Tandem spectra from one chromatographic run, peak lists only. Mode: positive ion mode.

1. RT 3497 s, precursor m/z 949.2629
ProductMz = 356.1640, 365.9924, 375.2822, 435.4262, 443.1774, 457.2963, 621.4426, 653.4050, 681.6962, 693.5396, 742.8591, 753.6418, 770.6112, 844.0853, 857.2502, 904.2288, 931.0776, 932.8984
Relative = 11, 15, 15, 19, 19, 18, 5, 21, 15, 9, 32, 34, 15, 21, 36, 26, 100, 29

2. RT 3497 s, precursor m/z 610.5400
ProductMz = 149.0447, 167.0559, 221.0842, 239.0949, 281.0513, 283.2626, 285.0096, 299.0618, 313.2736, 337.2735, 344.9778, 355.0698, 371.1013, 400.9843, 415.0368, 418.9932, 489.0554, 575.5072
Relative = 10, 2, 21, 10, 12, 6, 13, 12, 4, 4, 2, 100, 2, 6, 10, 3, 2, 2

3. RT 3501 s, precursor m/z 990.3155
ProductMz = 339.3762, 429.1985, 491.3653, 630.6158, 685.5589, 733.5311, 771.4030, 814.7349, 894.3691, 909.0876, 930.0654, 931.4886, 946.0004, 952.2983, 954.1761, 971.9615, 972.9601, 973.9585
Relative = 29, 18, 22, 23, 23, 18, 27, 25, 21, 30, 46, 29, 24, 20, 34, 75, 100, 27

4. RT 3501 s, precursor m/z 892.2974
ProductMz = 266.9510, 281.0014, 341.0176, 355.0784, 371.0561, 429.0871, 445.0943, 503.1106, 519.1451, 577.1706, 593.2776, 707.8076, 807.7941, 815.1941, 829.5154, 832.2197, 873.9924, 874.8650
Relative = 13, 30, 26, 100, 50, 81, 74, 60, 22, 46, 11, 23, 12, 83, 12, 17, 12, 14

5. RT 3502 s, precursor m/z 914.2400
ProductMz = 125.0002, 184.0732, 357.0670, 359.0644, 655.5525, 909.4099
Relative = 3, 100, 3, 3, 2, 3

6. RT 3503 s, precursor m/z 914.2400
ProductMz = 282.9670, 283.9441, 342.9532, 344.0084, 357.0344, 358.0804, 359.0688, 372.0934, 373.0896, 374.0467, 375.0378, 431.0993, 432.0842, 433.1078, 447.0992, 448.0899, 449.0808, 450.1608
Relative = 59, 33, 45, 36, 70, 47, 38, 43, 83, 60, 67, 66, 48, 58, 100, 72, 95, 32

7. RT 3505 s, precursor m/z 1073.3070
ProductMz = 281.0535, 355.0348, 356.1240, 371.1003, 372.0486, 429.1377, 431.1703, 447.1350, 498.4072, 503.1339, 505.1667, 972.2952, 1013.9591, 1023.1992, 1025.1799, 1039.1466, 1055.9286, 1056.9541
Relative = 11, 16, 9, 9, 6, 19, 11, 6, 15, 9, 10, 6, 7, 13, 17, 100, 9, 18

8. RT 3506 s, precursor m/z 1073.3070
ProductMz = 267.0321, 281.0354, 341.1159, 355.1425, 356.1125, 371.1204, 400.9958, 429.0114, 446.1528, 503.2785, 577.0970, 578.1123, 704.3982, 991.9200, 1030.0789, 1038.0375, 1055.0925, 1055.8934
Relative = 9, 16, 14, 35, 14, 11, 7, 15, 12, 15, 5, 6, 7, 9, 8, 100, 17, 9

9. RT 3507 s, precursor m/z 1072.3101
ProductMz = 267.0259, 281.0687, 355.1015, 371.2557, 429.1670, 490.4537, 503.2620, 652.5245, 831.8146, 995.2211, 1009.2263, 1036.2949, 1037.2489, 1037.9165, 1042.1157, 1054.1829, 1054.9989, 1056.4122
Relative = 10, 21, 42, 7, 55, 9, 18, 7, 10, 7, 6, 14, 100, 6, 7, 23, 41, 13

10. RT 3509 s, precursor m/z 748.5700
ProductMz = 184.0361, 185.0259, 186.0245, 364.2656, 385.3193, 605.6261, 606.6382, 607.6102, 608.5039, 624.6467, 705.5037, 730.6991, 748.5638
Relative = 68, 10, 3, 12, 5, 9, 12, 100, 1, 7, 2, 3, 1

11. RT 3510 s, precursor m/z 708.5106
ProductMz = 184.0732, 185.0771, 186.0768, 439.2035, 495.2660, 551.3281, 607.3910, 663.4531
Relative = 10, 2, 1, 4, 62, 100, 65, 16

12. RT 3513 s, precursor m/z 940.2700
ProductMz = 269.0116, 281.1127, 341.2716, 342.9786, 356.2404, 373.1900, 374.3401, 429.2728, 430.9962, 432.9716, 447.1658, 449.2639, 505.1861, 852.6100, 880.5565, 881.8518, 921.8868, 922.6842
Relative = 58, 42, 69, 59, 57, 100, 63, 35, 55, 37, 66, 35, 42, 33, 35, 50, 88, 49

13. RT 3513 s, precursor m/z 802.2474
ProductMz = 183.9645, 184.9305, 237.1393, 385.3392, 415.3390, 418.3861, 639.6823, 660.6360, 661.5608, 677.6033, 678.5901, 679.5389, 743.6837, 757.5712, 758.5631, 759.5610, 783.7407, 784.6669
Relative = 98, 14, 4, 7, 4, 32, 4, 21, 13, 20, 22, 11, 6, 8, 100, 79, 11, 9

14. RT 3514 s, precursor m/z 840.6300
ProductMz = 183.9572, 184.9499, 186.0545, 555.5554, 556.2942, 654.7717, 655.6097, 656.5243, 657.5684, 699.7557, 742.7268, 780.7196, 781.6359, 782.5623, 793.7107, 822.6383
Relative = 83, 19, 6, 1, 2, 3, 100, 3, 2, 1, 2, 2, 6, 2, 1, 2

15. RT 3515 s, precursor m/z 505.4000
ProductMz = 221.1117, 281.1629, 282.1264, 283.0401, 309.2644, 343.0321, 407.4828, 417.1159, 442.4087, 445.4604, 446.5416, 447.3029, 459.3954, 460.2728, 469.4726, 487.4356, 488.3335, 489.1140
Relative = 6, 33, 15, 35, 7, 7, 6, 35, 11, 20, 8, 15, 8, 41, 10, 100, 29, 23

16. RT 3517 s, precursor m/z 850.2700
ProductMz = 184.0319, 266.9720, 280.9808, 343.0343, 355.0901, 356.1701, 357.1329, 371.1710, 372.0470, 373.0332, 429.1330, 431.0618, 445.0730, 446.1686, 447.0956, 521.2234, 790.5443, 791.6801
Relative = 32, 25, 26, 22, 68, 33, 43, 100, 52, 72, 27, 27, 67, 44, 76, 31, 44, 54

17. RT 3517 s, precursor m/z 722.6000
ProductMz = 125.0000, 146.9819, 184.0733, 185.0770, 186.0777, 598.5532
Relative = 2, 2, 100, 26, 12, 19

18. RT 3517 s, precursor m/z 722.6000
ProductMz = 184.0048, 185.0073, 185.9864, 581.6091, 598.5917, 659.6027, 663.5320, 677.6107, 679.5928, 704.6310, 705.5189
Relative = 100, 30, 12, 3, 64, 1, 2, 2, 1, 1, 2

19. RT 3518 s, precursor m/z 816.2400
ProductMz = 124.9998, 146.9815, 164.0086, 184.0732, 185.0769, 186.0776, 187.0809, 633.5148, 675.5312, 757.5143
Relative = 4, 2, 1, 100, 22, 16, 2, 1, 2, 2

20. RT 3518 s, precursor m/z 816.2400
ProductMz = 184.0014, 185.0273, 186.0284, 186.9590, 630.5680, 631.6276, 632.5983, 633.7672, 674.5474, 675.5630, 693.6411, 755.7200, 756.7064, 757.5414, 772.5854, 773.6053, 797.7484, 798.7198
Relative = 100, 20, 20, 4, 15, 27, 3, 3, 6, 16, 4, 3, 8, 65, 9, 20, 18, 11

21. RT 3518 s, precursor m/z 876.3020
ProductMz = 184.0997, 341.0146, 355.0866, 371.1754, 429.1268, 445.0067, 519.0847, 577.3880, 578.5854, 692.6423, 798.5320, 799.5579, 815.7032, 816.6499, 817.6324, 857.6415, 858.6155, 859.6835
Relative = 16, 21, 38, 40, 17, 42, 12, 25, 17, 13, 13, 14, 42, 53, 100, 45, 55, 17

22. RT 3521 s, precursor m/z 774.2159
ProductMz = 184.0141, 205.0363, 206.9845, 237.0341, 267.0095, 281.0964, 311.0331, 355.0609, 371.0765, 385.1021, 429.0497, 459.1079, 461.0835, 503.1007, 632.6705, 633.6783, 650.6055, 731.5271
Relative = 18, 2, 9, 100, 3, 2, 14, 17, 21, 6, 7, 6, 1, 4, 10, 5, 9, 14

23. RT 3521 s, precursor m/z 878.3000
ProductMz = 184.0557, 355.0257, 357.1556, 371.0972, 373.1402, 431.1074, 580.2914, 641.4852, 693.6664, 796.7166, 800.8177, 801.8153, 815.1506, 817.6929, 818.7020, 819.6995, 859.8124, 860.7457
Relative = 13, 28, 20, 19, 20, 17, 14, 16, 13, 26, 16, 16, 30, 20, 100, 63, 39, 33

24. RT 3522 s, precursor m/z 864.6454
ProductMz = 183.9613, 262.0720, 355.1130, 445.1863, 490.4899, 582.5180, 600.4402, 679.6134, 777.7268, 782.6281, 783.7953, 801.8010, 804.6749, 805.6841, 815.2400, 829.5129, 846.7701, 847.7100
Relative = 100, 1, 3, 1, 1, 1, 2, 11, 1, 10, 2, 2, 4, 4, 4, 1, 4, 2

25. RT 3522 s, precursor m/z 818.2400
ProductMz = 91.0544, 93.0699, 95.0857, 104.1071, 105.0701, 109.1012, 120.9663, 124.9999, 146.9818, 164.0083, 184.0733, 185.0771, 186.0778, 491.2546, 635.5365, 655.5660, 677.5475, 759.5322
Relative = 2, 2, 3, 2, 2, 2, 21, 6, 14, 18, 100, 6, 3, 2, 4, 8, 13, 2

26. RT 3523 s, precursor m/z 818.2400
ProductMz = 183.9899, 632.6354, 633.6038, 635.6389, 655.6567, 676.6230, 677.5780, 695.5859, 741.0596, 757.6709, 758.5994, 759.5693, 760.5570, 774.7638, 775.5535, 776.4006, 799.6533, 800.6626
Relative = 15, 5, 12, 3, 1, 4, 66, 6, 1, 2, 16, 100, 3, 8, 82, 3, 4, 4

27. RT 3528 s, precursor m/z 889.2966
ProductMz = 183.9532, 185.0180, 262.0746, 634.2126, 703.5126, 704.6917, 705.6979, 784.1788, 801.6252, 807.7419, 825.7900, 828.6216, 829.6050, 830.6423, 843.9113, 853.7052, 870.8158, 871.8658
Relative = 100, 13, 15, 5, 8, 24, 6, 5, 9, 28, 6, 8, 54, 16, 8, 5, 21, 37

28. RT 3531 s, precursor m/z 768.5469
ProductMz = 183.9817, 341.3377, 407.2950, 563.5704, 585.5966, 627.5673, 628.2532, 645.6492, 708.7090, 709.5875, 725.5114, 750.7306
Relative = 2, 1, 1, 1, 1, 100, 3, 1, 3, 46, 20, 1

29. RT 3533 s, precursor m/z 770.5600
ProductMz = 183.9540, 530.4566, 627.6078, 628.6292, 629.5887, 630.4359, 709.5647, 710.5715, 711.5524, 726.5640, 727.5385
Relative = 19, 1, 2, 5, 100, 4, 2, 19, 15, 6, 6

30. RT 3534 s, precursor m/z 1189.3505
ProductMz = 355.2197, 445.3485, 595.2243, 664.8810, 743.4296, 774.8914, 784.9336, 786.3801, 797.7012, 830.8066, 843.8086, 852.7867, 989.6644, 1007.5769, 1112.1569, 1130.8448, 1171.9161, 1173.1223
Relative = 75, 72, 56, 46, 43, 50, 70, 45, 45, 55, 43, 56, 50, 48, 43, 86, 100, 70

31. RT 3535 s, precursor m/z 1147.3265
ProductMz = 268.0913, 269.1131, 282.0449, 341.8500, 355.2303, 371.1416, 372.2417, 373.0270, 416.1839, 429.2231, 430.1528, 431.1401, 445.4431, 447.1905, 504.1344, 784.7000, 1113.2930, 1114.5228
Relative = 9, 9, 4, 5, 6, 4, 8, 6, 4, 15, 27, 16, 9, 11, 5, 4, 100, 9

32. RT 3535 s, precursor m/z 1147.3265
ProductMz = 280.9968, 282.0252, 341.0432, 342.0939, 355.1427, 356.0399, 371.1368, 429.0540, 430.0708, 445.2100, 446.1797, 503.0611, 504.1570, 873.8676, 1096.3488, 1110.4830, 1111.6846, 1112.3912
Relative = 7, 7, 14, 6, 33, 17, 5, 45, 21, 6, 5, 12, 10, 5, 5, 6, 31, 100

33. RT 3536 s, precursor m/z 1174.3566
ProductMz = 267.0114, 281.0411, 282.0873, 341.0609, 342.0865, 355.0684, 356.0728, 371.0469, 372.0227, 429.0791, 430.1235, 445.1313, 446.0852, 503.1065, 504.1642, 577.1904, 1095.9132, 1112.2266
Relative = 9, 28, 12, 19, 7, 90, 34, 20, 22, 100, 73, 19, 10, 28, 24, 8, 8, 60

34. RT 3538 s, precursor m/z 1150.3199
ProductMz = 281.1300, 283.0870, 343.0418, 355.0473, 356.0857, 357.1233, 371.1212, 372.1895, 429.1497, 430.0811, 431.1829, 446.2305, 447.2069, 505.1956, 1099.1127, 1113.4233, 1114.6674, 1115.3040
Relative = 5, 4, 5, 16, 12, 14, 5, 5, 8, 8, 22, 4, 5, 6, 7, 5, 30, 100

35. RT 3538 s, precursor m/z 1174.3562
ProductMz = 251.0005, 266.9858, 281.0287, 325.0314, 341.0675, 355.0542, 371.1480, 428.2194, 429.0512, 445.0706, 503.0582, 519.1061, 651.1661, 873.2991, 1095.1451, 1109.3706, 1110.6970, 1111.3160
Relative = 7, 10, 30, 9, 39, 98, 23, 5, 100, 29, 40, 10, 10, 7, 5, 8, 14, 29

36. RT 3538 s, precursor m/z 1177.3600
ProductMz = 267.1190, 283.0463, 341.1432, 343.1024, 355.0894, 356.0610, 357.0953, 358.0450, 371.0839, 372.0539, 429.1510, 430.1121, 431.1400, 432.2021, 503.2159, 504.3007, 1113.6628, 1114.5033
Relative = 25, 32, 28, 40, 100, 37, 47, 27, 31, 37, 100, 82, 72, 43, 25, 25, 22, 65

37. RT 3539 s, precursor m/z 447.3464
ProductMz = 85.0812, 99.0496, 141.0301, 148.9013, 167.0974, 287.2366, 289.0230, 307.1258, 342.8702, 429.3033, 430.3642, 431.0637
Relative = 17, 13, 61, 4, 1, 2, 100, 30, 1, 2, 1, 13

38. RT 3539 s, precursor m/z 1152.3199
ProductMz = 106.8500, 202.8058, 238.7955, 306.2147, 423.8277, 915.5896, 1137.2188
Relative = 86, 86, 74, 79, 92, 91, 100

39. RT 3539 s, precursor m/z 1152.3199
ProductMz = 356.0539, 357.1058, 430.2086, 431.1405, 432.0555, 433.1367, 1115.8815, 1116.6967, 1117.3688
Relative = 7, 11, 7, 11, 8, 12, 12, 18, 100

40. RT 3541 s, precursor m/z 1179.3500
ProductMz = 281.1913, 326.9623, 342.9995, 355.1064, 356.1394, 357.0608, 358.0776, 372.0854, 429.2253, 430.0953, 431.1118, 432.0970, 433.1575, 504.2292, 505.2881, 506.1088, 1115.7122, 1116.3530
Relative = 32, 34, 19, 52, 71, 100, 37, 24, 86, 43, 51, 40, 26, 19, 29, 25, 46, 69

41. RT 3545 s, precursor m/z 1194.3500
ProductMz = 355.1805, 356.1356, 664.6029, 739.2179, 784.7568, 785.7512, 793.6555, 810.6532, 887.7939, 893.6389, 1045.3527, 1091.9763, 1158.0382, 1159.3652, 1176.1805, 1177.1675, 1178.1447, 1179.6067
Relative = 19, 23, 15, 15, 39, 27, 17, 40, 29, 17, 22, 20, 15, 57, 47, 40, 100, 33

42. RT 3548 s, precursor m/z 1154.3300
ProductMz = 1153.4619, 1154.3488
Relative = 100, 64

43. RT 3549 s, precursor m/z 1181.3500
ProductMz = 329.0616, 343.1273, 345.0362, 356.1723, 357.1864, 357.9872, 359.1573, 375.2472, 431.1565, 432.1058, 433.1381, 447.1888, 505.2036, 506.1011, 507.2727, 1117.4973, 1118.2883, 1163.1040
Relative = 39, 47, 43, 66, 100, 74, 68, 41, 76, 31, 71, 47, 42, 31, 37, 32, 67, 29

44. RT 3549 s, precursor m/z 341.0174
ProductMz = 91.0575, 324.9869, 326.9657, 341.0180
Relative = 1, 38, 1, 100

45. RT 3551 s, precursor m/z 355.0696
ProductMz = 103.0377, 104.0259, 175.0260, 176.0306, 266.9660, 268.9788, 284.9627, 336.3392, 337.2149, 338.2260, 339.0298
Relative = 17, 1, 12, 1, 100, 2, 5, 1, 6, 1, 5

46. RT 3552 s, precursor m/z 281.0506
ProductMz = 248.9879, 254.9632, 265.0199, 266.9994, 281.0514
Relative = 1, 1, 24, 7, 100

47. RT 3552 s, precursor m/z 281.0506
ProductMz = 105.0033, 113.0863, 123.0824, 124.0748, 127.1331, 143.1112, 165.1942, 177.2049, 191.0801, 219.0713, 220.0794, 221.1599, 223.1950, 225.1739, 239.2550, 245.1871, 263.2231, 264.3305
Relative = 5, 9, 5, 4, 5, 5, 4, 6, 7, 4, 7, 14, 7, 7, 7, 26, 100, 7

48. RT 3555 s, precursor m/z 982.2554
ProductMz = 266.8472, 268.1586, 281.0580, 282.0528, 341.0446, 342.0027, 355.0157, 356.1665, 371.0490, 372.0533, 429.1157, 430.1491, 445.1590, 446.1585, 503.1395, 504.2425, 519.2296, 964.8971
Relative = 32, 25, 37, 15, 23, 25, 91, 44, 100, 41, 28, 32, 70, 45, 12, 14, 13, 12

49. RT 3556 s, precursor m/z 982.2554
ProductMz = 223.0490, 250.9894, 267.0056, 281.0327, 297.2023, 325.0122, 340.9929, 355.0235, 371.1740, 415.0924, 429.1450, 431.1461, 445.1621, 503.1266, 505.2514, 519.1957, 964.2539, 965.3322
Relative = 5, 20, 38, 66, 8, 8, 49, 94, 100, 10, 53, 8, 91, 21, 8, 36, 13, 6

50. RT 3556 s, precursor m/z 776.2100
ProductMz = 184.0523, 207.0225, 237.0734, 238.0826, 239.0784, 311.1164, 312.1471, 385.2687, 390.3314, 392.3408, 505.2109, 634.6440, 635.5938, 651.6727, 652.6688, 732.5920, 733.5886, 758.6777
Relative = 20, 5, 66, 16, 23, 8, 5, 41, 5, 100, 6, 5, 7, 40, 14, 24, 42, 18

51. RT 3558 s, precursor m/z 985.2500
ProductMz = 266.9831, 281.0712, 341.0473, 342.0543, 343.0018, 355.1306, 356.0476, 357.0439, 371.0778, 372.1080, 373.1456, 429.1799, 430.0705, 445.2381, 446.1868, 447.1380, 448.0776, 520.1011
Relative = 49, 71, 60, 42, 35, 59, 51, 49, 100, 50, 32, 43, 93, 52, 46, 78, 40, 35

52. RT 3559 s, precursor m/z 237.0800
ProductMz = 116.9683, 118.9839, 134.9789, 152.9894, 195.0362, 237.0803
Relative = 98, 1, 11, 3, 100, 21

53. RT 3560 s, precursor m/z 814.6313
ProductMz = 183.9776, 184.9951, 185.9641, 525.4146, 627.5542, 628.5686, 629.5831, 630.7732, 673.6672, 716.6417, 727.5898, 753.6461, 754.7164, 755.6934, 756.6042, 771.5111, 795.8851, 796.6757
Relative = 100, 14, 8, 1, 2, 5, 69, 2, 3, 1, 1, 2, 6, 5, 2, 6, 4, 9

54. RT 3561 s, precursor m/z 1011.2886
ProductMz = 281.0454, 342.9822, 371.1101, 372.2225, 389.2471, 445.0764, 563.1724, 565.1135, 751.5337, 805.1031, 850.8116, 900.4559, 912.8649, 955.6346, 956.5570, 963.2059, 993.9115, 995.0588
Relative = 6, 8, 8, 10, 7, 6, 7, 6, 5, 5, 4, 6, 5, 12, 100, 5, 19, 12

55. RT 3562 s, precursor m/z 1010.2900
ProductMz = 266.9583, 281.0215, 341.0715, 354.9968, 371.1259, 429.1682, 431.1141, 445.1779, 490.0919, 519.0713, 713.2266, 727.5411, 728.6025, 803.1851, 950.0641, 952.4340, 991.8976, 992.8799
Relative = 29, 48, 65, 26, 87, 31, 23, 100, 22, 44, 27, 29, 25, 87, 25, 24, 74, 89

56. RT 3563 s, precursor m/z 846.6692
ProductMz = 183.9622, 562.2402, 564.3129, 605.5405, 660.9125, 661.6298, 662.9491, 663.6555, 705.6117, 723.5127, 783.7990, 786.5708, 787.5793, 788.7566, 801.9014, 803.6115, 810.5985, 828.6211
Relative = 32, 8, 11, 5, 6, 90, 5, 6, 100, 6, 7, 12, 62, 11, 11, 16, 6, 17

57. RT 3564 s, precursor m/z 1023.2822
ProductMz = 579.3535, 731.0267, 740.4518, 785.7261, 787.2778, 793.6338, 804.5955, 839.6768, 840.7177, 860.8608, 861.7366, 914.2244, 962.7188, 963.7281, 978.5530, 987.6583, 1004.9546, 1006.0155
Relative = 29, 23, 26, 46, 26, 25, 27, 28, 26, 33, 73, 33, 26, 33, 35, 23, 67, 100

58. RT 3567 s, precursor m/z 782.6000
ProductMz = 146.9819, 184.0733, 252.2687, 264.2688, 389.3055, 390.3091, 391.3122, 392.2931, 393.2959, 394.2989, 577.5186, 599.4990, 599.5541, 602.5870, 604.6027, 641.5889, 723.4627, 723.5683
Relative = 15, 100, 7, 39, 22, 42, 28, 5, 8, 4, 5, 13, 11, 14, 4, 6, 5, 10

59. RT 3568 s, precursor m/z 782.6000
ProductMz = 184.0091, 389.3443, 390.3632, 391.3525, 392.3289, 393.3265, 394.3144, 590.6475, 599.6063, 602.6506, 603.2806, 604.6632, 620.6821, 641.6611, 722.6602, 723.5977, 763.6852, 764.6506
Relative = 17, 14, 29, 18, 50, 64, 29, 4, 11, 69, 4, 8, 33, 47, 59, 100, 10, 24

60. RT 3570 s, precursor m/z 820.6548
ProductMz = 183.9770, 504.4979, 635.6245, 677.9983, 678.7665, 679.5870, 680.6744, 697.6449, 757.8159, 760.5562, 761.5996, 762.6349, 775.7272, 776.5609, 777.5616, 778.5582, 801.8054, 802.6359
Relative = 80, 5, 22, 10, 13, 100, 6, 6, 13, 42, 70, 56, 5, 23, 66, 5, 5, 32

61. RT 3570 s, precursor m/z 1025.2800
ProductMz = 280.1220, 400.9489, 504.2307, 615.4812, 739.1989, 741.6356, 759.8335, 771.8293, 798.7842, 845.6609, 899.0961, 965.8014, 981.0770, 989.9022, 993.9615, 1006.9221, 1007.8417, 1008.6370
Relative = 14, 16, 15, 16, 14, 15, 16, 25, 21, 21, 14, 51, 26, 16, 14, 46, 100, 30

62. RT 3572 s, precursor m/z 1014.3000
ProductMz = 281.0607, 283.0913, 355.1754, 356.3233, 371.1990, 429.2655, 430.1054, 431.1999, 446.1418, 503.1567, 504.1918, 505.3146, 810.4707, 811.5769, 963.9476, 965.2129, 966.0087, 979.2142
Relative = 15, 9, 19, 18, 13, 50, 25, 37, 22, 25, 66, 21, 10, 8, 11, 100, 9, 31

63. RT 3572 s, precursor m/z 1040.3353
ProductMz = 237.1331, 265.0605, 266.9858, 281.0198, 325.0928, 341.0034, 355.0994, 370.9559, 415.1066, 429.0650, 445.1678, 503.1436, 519.1399, 650.9594, 725.1729, 962.0126, 963.2314, 977.3673
Relative = 4, 4, 10, 43, 5, 26, 55, 14, 6, 100, 13, 94, 5, 5, 6, 7, 38, 23

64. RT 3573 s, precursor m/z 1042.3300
ProductMz = 281.1478, 282.1935, 283.1489, 341.0984, 355.1410, 356.1374, 357.2673, 371.1788, 429.1134, 430.0970, 431.1616, 503.2220, 504.1581, 505.2084, 963.3790, 965.2872, 978.7775, 979.4652
Relative = 57, 15, 24, 27, 31, 18, 20, 31, 95, 39, 74, 53, 18, 87, 25, 100, 23, 43

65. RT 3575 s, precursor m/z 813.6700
ProductMz = 184.0008, 185.0087, 186.0092, 207.8476, 528.4066, 627.6100, 628.5696, 629.6277, 630.6696, 715.5458, 726.5970, 752.6422, 753.5889, 754.5459, 755.2507, 794.7653, 795.7401
Relative = 100, 17, 4, 1, 1, 1, 10, 5, 2, 1, 1, 5, 34, 19, 1, 5, 13

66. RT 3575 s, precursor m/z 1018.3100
ProductMz = 983.2689
Relative = 100

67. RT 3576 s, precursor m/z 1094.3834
ProductMz = 343.0214, 429.1705, 490.4865, 606.7029, 607.6991, 669.6885, 697.1339, 740.8992, 767.8218, 785.7888, 818.8698, 826.9534, 929.7504, 931.7314, 1013.0321, 1034.1305, 1075.9861, 1077.3501
Relative = 32, 46, 37, 40, 100, 32, 34, 33, 53, 49, 31, 32, 46, 46, 37, 69, 90, 83

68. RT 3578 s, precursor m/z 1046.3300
ProductMz = 251.0137, 281.0421, 283.0064, 342.0313, 355.0595, 357.0700, 358.1114, 431.1829, 432.1462, 433.1893, 504.2179, 505.1582, 506.2344, 507.2233, 968.5149, 969.2778, 982.3530, 983.3732
Relative = 18, 20, 30, 16, 34, 39, 50, 20, 65, 31, 19, 42, 46, 32, 40, 100, 22, 45

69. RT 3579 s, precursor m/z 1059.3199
ProductMz = 282.9460, 328.9577, 355.1129, 357.2019, 367.0533, 445.0247, 448.1597, 578.1885, 653.2213, 721.4734, 751.8185, 763.4751, 817.2112, 827.7396, 882.6053, 1029.7306, 1041.1543, 1042.2168
Relative = 21, 19, 45, 31, 22, 22, 28, 32, 25, 18, 18, 29, 22, 24, 19, 22, 100, 37

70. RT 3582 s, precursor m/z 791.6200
ProductMz = 124.9999, 184.0733, 185.0770, 186.0777, 187.0811, 650.5217
Relative = 4, 100, 30, 21, 2, 1

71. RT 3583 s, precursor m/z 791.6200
ProductMz = 183.9996, 184.9882, 186.0066, 186.9464, 506.3958, 526.5208, 606.6157, 650.5638, 732.6265, 747.5714, 748.5907, 773.7454
Relative = 100, 33, 24, 3, 1, 2, 2, 9, 2, 4, 10, 2

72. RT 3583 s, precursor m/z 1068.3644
ProductMz = 221.0956, 443.2783, 503.1134, 534.6139, 611.9951, 638.1141, 694.4686, 810.7439, 828.4010, 859.3964, 861.5333, 1005.3826, 1008.0548, 1010.6332, 1012.7494, 1024.5659, 1049.9601, 1050.9346
Relative = 17, 18, 17, 26, 25, 18, 24, 31, 24, 21, 19, 34, 48, 19, 22, 43, 100, 47

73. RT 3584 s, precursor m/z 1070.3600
ProductMz = 371.2760, 429.1118, 434.0563, 503.4878, 549.5437, 587.4006, 588.0092, 625.1217, 725.8455, 726.9803, 750.0262, 813.6909, 848.2096, 857.6824, 869.9398, 1044.6293, 1051.6442, 1053.0017
Relative = 40, 71, 45, 41, 47, 40, 50, 44, 40, 42, 49, 53, 39, 38, 39, 38, 70, 100

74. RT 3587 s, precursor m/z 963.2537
ProductMz = 349.1678, 355.1089, 505.0876, 563.1514, 637.0076, 653.0939, 665.0179, 685.9309, 688.4631, 725.0994, 742.7365, 782.1012, 782.7166, 786.6880, 810.5176, 865.9353, 904.4807, 946.9167
Relative = 18, 26, 28, 24, 18, 22, 38, 34, 35, 37, 21, 24, 19, 23, 56, 24, 86, 100

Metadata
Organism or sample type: Mus musculus
Mass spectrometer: LTQ Orbitrap Velos
Sample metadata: time: 4 days; treatment: mock infection (PBS); material: lung; method: lipidomics LC-MS/MS positive mode, LTQ Orbitrap Velos
Study: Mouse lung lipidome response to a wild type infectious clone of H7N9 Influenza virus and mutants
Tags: omics, lipidomics, H7N9
MassIVE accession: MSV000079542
